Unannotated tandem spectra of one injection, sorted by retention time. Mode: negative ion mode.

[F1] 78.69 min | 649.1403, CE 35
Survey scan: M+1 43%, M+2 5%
S [> 30 %]: 605.226
W [≤ 10 %]: 634.368; 589.264; 631.182; 602.821

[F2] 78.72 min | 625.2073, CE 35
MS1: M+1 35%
S [> 30 %]: 487.271

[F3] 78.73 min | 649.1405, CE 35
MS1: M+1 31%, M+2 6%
S [> 30 %]: 605.213
W [≤ 10 %]: 603.070; 587.874; 585.858

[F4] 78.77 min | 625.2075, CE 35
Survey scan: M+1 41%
S [> 30 %]: 487.100
W [≤ 10 %]: 313.268

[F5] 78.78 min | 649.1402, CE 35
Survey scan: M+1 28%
S [> 30 %]: 605.258
W [≤ 10 %]: 631.436; 603.150; 630.526; 628.914; 609.311

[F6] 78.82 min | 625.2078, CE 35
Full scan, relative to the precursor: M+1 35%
S [> 30 %]: 487.160

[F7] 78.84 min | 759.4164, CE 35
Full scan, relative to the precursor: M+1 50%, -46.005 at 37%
S [> 30 %]: 712.886; 725.232; 719.006; 739.646; 555.296; 738.739
M [10–30 %]: 713.839; 237.188; 675.110; 497.302; 737.222; 403.165; 691.344; 655.043; 669.205; 484.539; 429.321; 523.175; 529.174; 685.132; 723.099; 673.066

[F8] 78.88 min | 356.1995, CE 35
S [> 30 %]: 338.248; 214.113; 188.094; 341.308
M [10–30 %]: 205.111; 328.189; 213.066; 220.196; 312.312
W [≤ 10 %]: 219.113; 215.154; 281.068; 134.988; 241.085; 136.067; 273.308; 308.771; 167.065; 189.185; 299.318; 212.186; 198.928

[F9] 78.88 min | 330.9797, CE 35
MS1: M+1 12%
S [> 30 %]: 313.341
W [≤ 10 %]: 269.318; 259.189; 285.111; 253.117; 287.010

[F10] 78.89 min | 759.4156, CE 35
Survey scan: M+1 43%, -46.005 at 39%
S [> 30 %]: 713.268; 697.361; 429.252; 426.982; 719.954; 741.502; 712.511; 731.119; 500.681
M [10–30 %]: 705.391; 674.233; 301.185; 723.559; 553.599; 745.136; 610.984; 714.293; 605.309; 671.750; 563.128; 415.423; 720.968

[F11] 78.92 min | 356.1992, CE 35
S [> 30 %]: 338.233; 214.069; 328.339
M [10–30 %]: 341.205; 187.933; 205.120; 241.139; 212.947; 220.146; 219.150; 226.793
W [≤ 10 %]: 272.208; 134.945; 310.153; 271.042; 299.291; 214.889; 273.175; 300.165; 216.064; 295.144; 136.028

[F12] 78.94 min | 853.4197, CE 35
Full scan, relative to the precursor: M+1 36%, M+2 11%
S [> 30 %]: 835.194; 563.264; 793.403
M [10–30 %]: 761.141; 749.320; 705.102; 587.287; 605.191; 809.306; 735.198; 767.293; 775.422; 763.175; 678.921; 317.368; 701.058; 499.307; 806.577; 581.110; 543.474; 816.668; 452.096

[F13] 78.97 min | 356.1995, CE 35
S [> 30 %]: 338.146; 214.112; 341.202; 328.210
M [10–30 %]: 205.082; 188.096; 219.171; 189.041; 219.906; 241.142; 271.321; 340.028; 314.298; 299.183
W [≤ 10 %]: 202.041; 215.198; 293.215; 135.051; 176.103; 309.129; 229.203; 218.161

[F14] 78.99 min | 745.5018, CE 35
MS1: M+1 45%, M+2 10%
S [> 30 %]: 682.086; 279.157; 255.143; 256.275; 415.348
M [10–30 %]: 416.027; 490.419; 391.115; 702.197; 433.465; 489.271; 507.420; 728.334; 700.300; 392.036; 686.466; 484.355; 510.667; 710.428
W [≤ 10 %]: 574.803; 717.971; 395.813

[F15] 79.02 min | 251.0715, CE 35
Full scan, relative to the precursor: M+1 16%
S [> 30 %]: 223.065; 207.107; 206.217; 233.081; 222.065; 208.097; 179.085
M [10–30 %]: 209.055; 148.937; 194.098; 221.184; 147.047; 205.068; 82.080; 209.792; 192.058; 193.037; 223.891
W [≤ 10 %]: 231.186; 235.112; 191.124

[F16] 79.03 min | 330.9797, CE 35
S [> 30 %]: 313.325
M [10–30 %]: 287.068
W [≤ 10 %]: 312.092; 315.189; 301.222; 285.234; 269.140; 283.276

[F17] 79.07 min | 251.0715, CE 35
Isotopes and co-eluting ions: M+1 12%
S [> 30 %]: 207.047; 223.076; 233.084; 222.048
M [10–30 %]: 194.028; 192.915; 209.232; 207.996; 206.144; 179.210
W [≤ 10 %]: 183.094; 161.058; 168.943; 214.889; 236.222; 148.857; 130.136; 137.056; 104.979

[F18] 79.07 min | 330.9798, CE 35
S [> 30 %]: 313.307
W [≤ 10 %]: 287.119; 251.171; 285.021; 286.281; 273.085

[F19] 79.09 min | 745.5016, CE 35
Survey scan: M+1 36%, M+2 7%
S [> 30 %]: 279.258; 256.316; 682.105; 510.399; 700.480; 280.353
M [10–30 %]: 727.779; 415.354; 484.496; 490.569; 357.373; 728.490
W [≤ 10 %]: 533.097; 509.532; 707.846; 681.016; 497.357; 593.871; 465.401; 572.311; 416.221; 686.363

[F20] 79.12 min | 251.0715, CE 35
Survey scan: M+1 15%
S [> 30 %]: 207.165; 233.206; 223.121; 208.211
M [10–30 %]: 209.157; 222.007; 151.139; 235.028; 137.065; 194.165; 205.149; 190.067
W [≤ 10 %]: 193.227; 163.149; 166.109; 85.064; 161.024; 182.909; 179.111; 192.020; 165.157; 111.115

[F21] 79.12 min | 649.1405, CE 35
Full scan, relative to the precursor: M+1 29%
S [> 30 %]: 605.288
W [≤ 10 %]: 588.593; 612.471; 630.857; 485.356; 574.172

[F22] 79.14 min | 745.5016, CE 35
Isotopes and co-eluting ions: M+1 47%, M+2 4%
S [> 30 %]: 279.284; 682.073; 280.298; 509.445
M [10–30 %]: 254.750; 415.295; 416.326; 700.235; 483.586; 507.346
W [≤ 10 %]: 513.869; 728.535; 605.227; 546.435; 611.428; 314.672; 489.403; 491.596; 565.039; 618.527; 420.379; 510.260

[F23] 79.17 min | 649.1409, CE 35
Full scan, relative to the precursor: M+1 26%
S [> 30 %]: 605.249
W [≤ 10 %]: 414.332; 602.953; 589.359

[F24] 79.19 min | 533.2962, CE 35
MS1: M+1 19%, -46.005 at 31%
S [> 30 %]: 487.228; 251.221
W [≤ 10 %]: 496.267; 253.152; 489.273; 515.217; 501.448; 235.127

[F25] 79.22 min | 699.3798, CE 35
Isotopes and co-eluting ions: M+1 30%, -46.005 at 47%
S [> 30 %]: 653.203
W [≤ 10 %]: 397.167

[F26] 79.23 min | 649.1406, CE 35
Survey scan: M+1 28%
S [> 30 %]: 605.188

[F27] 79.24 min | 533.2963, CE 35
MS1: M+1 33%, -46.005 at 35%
S [> 30 %]: 487.016; 251.219
W [≤ 10 %]: 489.342; 515.320; 253.181; 496.402; 498.222; 497.188

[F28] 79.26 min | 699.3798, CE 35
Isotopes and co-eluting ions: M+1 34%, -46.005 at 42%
S [> 30 %]: 653.176
W [≤ 10 %]: 397.079

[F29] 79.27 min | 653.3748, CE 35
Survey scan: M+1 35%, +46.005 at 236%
S [> 30 %]: 397.193; 415.234
W [≤ 10 %]: 235.159; 287.205; 305.214

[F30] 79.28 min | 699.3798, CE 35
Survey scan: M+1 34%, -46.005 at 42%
S [> 30 %]: 654.249
M [10–30 %]: 653.529
W [≤ 10 %]: 397.154; 685.935; 467.387; 677.727; 636.446; 398.168; 656.319; 449.232

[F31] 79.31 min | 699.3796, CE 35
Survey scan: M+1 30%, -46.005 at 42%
S [> 30 %]: 653.176
W [≤ 10 %]: 397.253

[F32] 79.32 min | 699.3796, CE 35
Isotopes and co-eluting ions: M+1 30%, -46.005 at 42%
S [> 30 %]: 654.328; 653.220
M [10–30 %]: 681.507
W [≤ 10 %]: 682.424; 397.290; 426.377; 398.417; 683.535

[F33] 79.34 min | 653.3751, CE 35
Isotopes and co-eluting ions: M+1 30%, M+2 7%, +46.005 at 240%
S [> 30 %]: 397.174; 398.264; 415.192; 416.295
W [≤ 10 %]: 235.016; 305.154; 287.152; 323.238

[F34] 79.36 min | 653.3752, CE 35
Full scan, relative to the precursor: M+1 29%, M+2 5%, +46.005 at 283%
S [> 30 %]: 397.199; 415.175
W [≤ 10 %]: 235.095; 305.155; 287.117

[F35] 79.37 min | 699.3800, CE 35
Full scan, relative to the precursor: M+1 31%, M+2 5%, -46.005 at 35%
S [> 30 %]: 654.392; 653.598
M [10–30 %]: 681.368; 467.323; 398.284
W [≤ 10 %]: 505.207; 655.456; 249.110; 397.452; 452.425; 616.156; 652.710

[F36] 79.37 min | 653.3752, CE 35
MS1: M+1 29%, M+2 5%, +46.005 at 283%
S [> 30 %]: 397.158; 398.080; 415.252
M [10–30 %]: 416.268
W [≤ 10 %]: 235.122; 305.087; 287.141

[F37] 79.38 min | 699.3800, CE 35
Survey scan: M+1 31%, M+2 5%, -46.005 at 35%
S [> 30 %]: 655.372; 654.736; 683.265
M [10–30 %]: 653.872; 685.783; 399.244; 398.334
W [≤ 10 %]: 681.052; 507.335; 219.174; 598.694; 581.682; 657.174; 682.261; 629.165; 479.085; 449.032; 652.872; 616.844; 659.500; 333.242; 511.339

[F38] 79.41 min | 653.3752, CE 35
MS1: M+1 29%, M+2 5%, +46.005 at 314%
S [> 30 %]: 397.125; 398.237; 415.238
M [10–30 %]: 416.267
W [≤ 10 %]: 235.069; 287.278; 305.149

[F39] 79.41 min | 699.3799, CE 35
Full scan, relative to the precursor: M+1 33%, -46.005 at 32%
S [> 30 %]: 655.327
M [10–30 %]: 681.274; 654.426; 683.474; 371.337; 629.001; 565.580
W [≤ 10 %]: 493.293; 652.532; 468.559; 479.265; 253.224; 657.335; 643.285; 389.251; 416.941; 463.042; 509.375; 588.455

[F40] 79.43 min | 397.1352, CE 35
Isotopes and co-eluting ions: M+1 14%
S [> 30 %]: 235.104; 361.239; 379.272; 305.172; 277.142
M [10–30 %]: 353.329; 253.097; 160.957; 323.171; 287.077; 178.991; 221.022; 335.273; 143.071; 124.956
W [≤ 10 %]: 245.003; 118.921; 217.101; 263.161; 112.865; 286.083; 329.176

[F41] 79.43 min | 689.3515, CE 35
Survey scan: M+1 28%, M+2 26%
S [> 30 %]: 397.250; 653.245; 415.198
W [≤ 10 %]: 642.892; 645.298; 581.117; 235.131

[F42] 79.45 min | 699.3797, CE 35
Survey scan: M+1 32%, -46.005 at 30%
S [> 30 %]: 655.139
W [≤ 10 %]: 682.528; 449.337; 627.280; 398.229; 681.286; 665.750; 306.336; 461.979; 593.318; 613.251; 401.132

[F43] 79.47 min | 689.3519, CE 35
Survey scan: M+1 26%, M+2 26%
S [> 30 %]: 397.149; 653.238
M [10–30 %]: 415.147
W [≤ 10 %]: 671.536; 605.172; 235.070; 580.788

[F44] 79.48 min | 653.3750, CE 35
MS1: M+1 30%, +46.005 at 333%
S [> 30 %]: 399.228; 398.156; 397.185
M [10–30 %]: 416.274; 417.309; 415.106
W [≤ 10 %]: 235.094; 306.215; 447.097; 305.327; 236.118; 255.230; 287.086; 637.169

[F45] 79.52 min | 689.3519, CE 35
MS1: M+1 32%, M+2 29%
S [> 30 %]: 397.184; 653.247; 415.279
W [≤ 10 %]: 305.023; 581.169; 643.146; 605.094

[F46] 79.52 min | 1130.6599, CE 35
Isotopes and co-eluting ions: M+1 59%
S [> 30 %]: 916.851; 1111.682; 1112.699
M [10–30 %]: 984.793; 476.043; 1094.226; 822.137; 608.456; 830.745; 1026.909; 1068.448

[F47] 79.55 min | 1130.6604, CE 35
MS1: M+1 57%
S [> 30 %]: 1083.938; 1112.385; 681.022; 476.218; 1086.366; 789.220

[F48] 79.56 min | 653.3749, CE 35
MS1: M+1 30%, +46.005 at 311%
S [> 30 %]: 398.147; 399.243; 397.083; 417.306; 416.228
M [10–30 %]: 415.145
W [≤ 10 %]: 307.036; 306.070; 235.081; 305.224; 627.205; 287.088; 634.778; 385.963; 255.184; 611.624

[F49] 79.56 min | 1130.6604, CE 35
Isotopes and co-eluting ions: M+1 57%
S [> 30 %]: 1113.184; 1043.051; 801.821
M [10–30 %]: 1016.194; 542.372; 1050.679

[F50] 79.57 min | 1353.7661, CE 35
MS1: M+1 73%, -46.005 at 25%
S [> 30 %]: 876.055; 1266.827; 579.272; 1210.979

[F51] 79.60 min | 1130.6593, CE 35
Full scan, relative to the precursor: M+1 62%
S [> 30 %]: 1112.510; 1033.337; 1041.789; 562.722
M [10–30 %]: 586.784; 450.383; 788.470; 822.528; 476.243; 953.557

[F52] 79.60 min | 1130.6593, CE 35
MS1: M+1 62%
S [> 30 %]: 1103.624; 477.741; 1047.418

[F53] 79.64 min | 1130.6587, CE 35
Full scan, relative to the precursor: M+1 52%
S [> 30 %]: 477.130; 1071.483; 717.305; 850.896; 1032.974; 887.061; 608.327; 873.269; 1081.551
M [10–30 %]: 601.270; 1016.948

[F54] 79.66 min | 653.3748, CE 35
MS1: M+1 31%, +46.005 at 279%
S [> 30 %]: 399.132; 398.293; 417.245; 397.209
M [10–30 %]: 416.333; 415.290; 235.175; 447.328
W [≤ 10 %]: 627.446; 236.231; 306.179; 637.451; 237.000; 420.993; 609.208

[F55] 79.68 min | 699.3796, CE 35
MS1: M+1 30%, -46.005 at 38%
S [> 30 %]: 653.154
W [≤ 10 %]: 397.240

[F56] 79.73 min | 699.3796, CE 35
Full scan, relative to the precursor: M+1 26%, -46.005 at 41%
S [> 30 %]: 653.197
W [≤ 10 %]: 397.107

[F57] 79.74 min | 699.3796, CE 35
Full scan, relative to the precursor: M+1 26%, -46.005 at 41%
S [> 30 %]: 654.200
M [10–30 %]: 653.098
W [≤ 10 %]: 683.414; 476.360; 681.487; 397.213; 425.436

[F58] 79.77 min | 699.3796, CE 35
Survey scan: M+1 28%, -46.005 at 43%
S [> 30 %]: 653.168
W [≤ 10 %]: 397.308

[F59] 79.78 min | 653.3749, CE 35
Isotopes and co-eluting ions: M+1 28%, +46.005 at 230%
S [> 30 %]: 397.161; 415.274
W [≤ 10 %]: 305.121; 235.100

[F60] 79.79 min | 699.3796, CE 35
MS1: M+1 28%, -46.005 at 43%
S [> 30 %]: 654.208; 653.470
W [≤ 10 %]: 398.321; 279.258; 397.196

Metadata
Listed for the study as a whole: Petroselinum crispum, blank sample
Mass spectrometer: LTQ-FT (Thermo Fisher Scientific)
Sample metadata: tissue: shoot; organism: Petroselinum crispum; cultivar: Paramount; treatment: greenhouse grown
Title: LC-MS analysis of parsley
Accession: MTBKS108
